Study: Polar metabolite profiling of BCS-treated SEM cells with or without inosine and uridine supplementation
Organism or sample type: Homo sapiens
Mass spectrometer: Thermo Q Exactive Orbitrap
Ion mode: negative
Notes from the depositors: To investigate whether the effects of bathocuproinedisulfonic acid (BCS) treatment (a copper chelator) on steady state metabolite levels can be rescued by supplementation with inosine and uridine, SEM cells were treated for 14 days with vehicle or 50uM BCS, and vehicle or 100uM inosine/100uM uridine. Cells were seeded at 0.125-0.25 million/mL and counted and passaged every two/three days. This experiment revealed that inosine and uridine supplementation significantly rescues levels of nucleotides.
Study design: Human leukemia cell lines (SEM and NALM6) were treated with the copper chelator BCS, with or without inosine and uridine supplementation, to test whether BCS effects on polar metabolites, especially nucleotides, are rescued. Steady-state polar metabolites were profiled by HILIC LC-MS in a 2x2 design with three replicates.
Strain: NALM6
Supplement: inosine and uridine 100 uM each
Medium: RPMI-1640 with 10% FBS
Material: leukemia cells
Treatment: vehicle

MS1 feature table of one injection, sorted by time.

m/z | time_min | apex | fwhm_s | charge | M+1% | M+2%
339.038 | 7.25 | 1.2e5 | 8 | - | - | -
161.027 | 7.25 | 1.1e5 | 8 | - | - | -
281.051 | 7.27 | 1.1e6 | 31 | 1 | 18 | -
133.016 | 7.27 | 5.9e5 | 24 | - | - | -
334.057 | 7.27 | 4.7e5 | 17 | - | - | -
166.055 | 7.27 | 3.9e5 | 23 | - | - | -
76.970 | 7.27 | 3.4e5 | 43 | - | - | -
123.903 | 7.27 | 2.0e5 | 22 | - | - | -
131.000 | 7.27 | 1.7e5 | 14 | - | - | -
379.007 | 7.27 | 1.6e5 | 23 | - | - | -
297.883 | 7.27 | 1.5e5 | 17 | - | - | -
493.063 | 7.27 | 1.4e5 | 18 | - | - | -
234.062 | 7.27 | 1.4e5 | 14 | - | - | -
315.056 | 7.27 | 1.4e5 | 8 | - | - | -
423.058 | 7.27 | 1.1e5 | 9 | - | - | -
347.062 | 7.27 | 1.0e5 | 7 | - | - | -
323.043 | 7.28 | 1.4e6 | 18 | 1 | 16 | -
145.009 | 7.28 | 1.3e6 | 7 | - | - | -
362.054 | 7.28 | 6.6e5 | 24 | - | - | -
333.027 | 7.28 | 5.2e5 | 12 | - | - | -
367.033 | 7.28 | 3.4e5 | 14 | - | - | -
354.057 | 7.28 | 3.0e5 | 32 | - | - | -
421.043 | 7.28 | 2.9e5 | 23 | - | - | -
331.029 | 7.28 | 2.3e5 | 14 | - | - | -
95.980 | 7.28 | 2.3e5 | 46 | - | - | -
363.074 | 7.28 | 2.2e5 | 22 | - | - | -
361.057 | 7.28 | 2.1e5 | 29 | - | - | -
367.014 | 7.28 | 2.0e5 | 7 | - | - | -
422.003 | 7.28 | 1.8e5 | 17 | - | - | -
218.031 | 7.28 | 1.5e5 | 8 | - | - | -
848.606 | 7.28 | 1.5e5 | 6 | - | - | -
310.998 | 7.28 | 1.3e5 | 12 | - | - | -
361.040 | 7.28 | 1.3e5 | 12 | - | - | -
479.085 | 7.28 | 1.2e5 | 5 | - | - | -
248.973 | 7.28 | 9.9e4 | 15 | - | - | -
162.021 | 7.28 | 9.0e4 | 12 | - | - | -
80.965 | 7.30 | 1.1e6 | 60 | - | - | -
350.041 | 7.30 | 7.4e5 | 17 | - | - | -
109.042 | 7.30 | 2.1e5 | 9 | - | - | -
497.024 | 7.30 | 2.0e5 | 7 | - | - | -
471.205 | 7.30 | 1.7e5 | 17 | - | - | -
313.018 | 7.30 | 1.7e5 | 9 | - | - | -
205.160 | 7.30 | 1.6e5 | 15 | - | - | -
305.032 | 7.32 | 3.2e5 | 22 | - | - | -
397.043 | 7.32 | 2.1e5 | 16 | - | - | -
207.052 | 7.32 | 1.7e5 | 10 | - | - | -
392.052 | 7.32 | 1.1e5 | 9 | - | - | -
380.052 | 7.34 | 8.1e5 | 29 | - | - | -
339.200 | 7.34 | 6.1e5 | 82 | 1 | 26 | -
375.998 | 7.34 | 4.4e5 | 15 | - | - | -
275.002 | 7.34 | 3.9e5 | 21 | - | - | -
382.051 | 7.34 | 3.9e5 | 24 | - | - | -
322.047 | 7.34 | 3.7e5 | 13 | - | - | -
391.069 | 7.34 | 3.6e5 | 33 | - | - | -
346.031 | 7.34 | 3.0e5 | 18 | - | - | -
439.090 | 7.34 | 3.0e5 | 24 | - | - | -
189.022 | 7.34 | 2.9e5 | 32 | - | - | -
419.065 | 7.34 | 2.1e5 | 29 | - | - | -
245.971 | 7.34 | 1.8e5 | 6 | - | - | -
140.037 | 7.34 | 1.7e5 | 17 | - | - | -
349.022 | 7.34 | 1.6e5 | 9 | - | - | -
333.063 | 7.34 | 1.6e5 | 25 | - | - | -
358.039 | 7.34 | 1.5e5 | 12 | - | - | -
395.008 | 7.34 | 1.4e5 | 14 | - | - | -
115.078 | 7.34 | 9.5e4 | 16 | - | - | -
293.176 | 7.36 | 3.7e5 | 44 | - | - | -
136.042 | 7.36 | 2.9e5 | 89 | - | - | -
352.069 | 7.36 | 2.5e5 | 50 | - | - | -
427.053 | 7.36 | 2.3e5 | 11 | - | - | -
285.025 | 7.36 | 2.0e5 | 30 | - | - | -
227.202 | 7.36 | 1.7e5 | 10 | - | - | -
465.069 | 7.36 | 1.7e5 | 16 | - | - | -
377.072 | 7.36 | 1.5e5 | 6 | - | - | -
406.008 | 7.36 | 1.4e5 | 9 | - | - | -
256.096 | 7.38 | 1.2e6 | 14 | - | - | -
197.023 | 7.38 | 8.0e5 | 14 | - | - | -
420.127 | 7.38 | 4.8e5 | 23 | - | - | -
299.022 | 7.38 | 1.8e5 | 15 | - | - | -
78.959 | 7.38 | 1.2e5 | 11 | - | - | -
289.037 | 7.40 | 1.7e6 | 21 | - | - | -
316.036 | 7.40 | 6.0e5 | 25 | - | - | -
144.967 | 7.42 | 9.4e5 | 5 | - | - | -
145.003 | 7.42 | 7.3e5 | 8 | - | - | -
447.138 | 7.42 | 2.7e5 | 22 | - | - | -
226.049 | 7.42 | 2.3e5 | 11 | - | - | -
403.120 | 7.42 | 2.2e5 | 15 | - | - | -
395.083 | 7.42 | 2.0e5 | 16 | - | - | -
152.037 | 7.42 | 1.7e5 | 18 | - | - | -
348.046 | 7.42 | 1.7e5 | 20 | - | - | -
199.991 | 7.42 | 1.2e5 | 8 | - | - | -
145.027 | 7.44 | 8.2e5 | 5 | - | - | -
116.984 | 7.44 | 2.3e5 | 39 | - | - | -
112.005 | 7.44 | 1.7e5 | 23 | - | - | -
215.978 | 7.44 | 1.5e5 | 17 | - | - | -
393.048 | 7.46 | 3.9e5 | 20 | - | - | -
318.036 | 7.46 | 2.8e5 | 22 | - | - | -
332.031 | 7.46 | 1.7e5 | 18 | - | - | -
220.984 | 7.46 | 1.3e5 | 8 | - | - | -
145.061 | 7.48 | 1.5e6 | 8 | - | - | -
402.117 | 7.48 | 1.5e6 | 15 | - | - | -
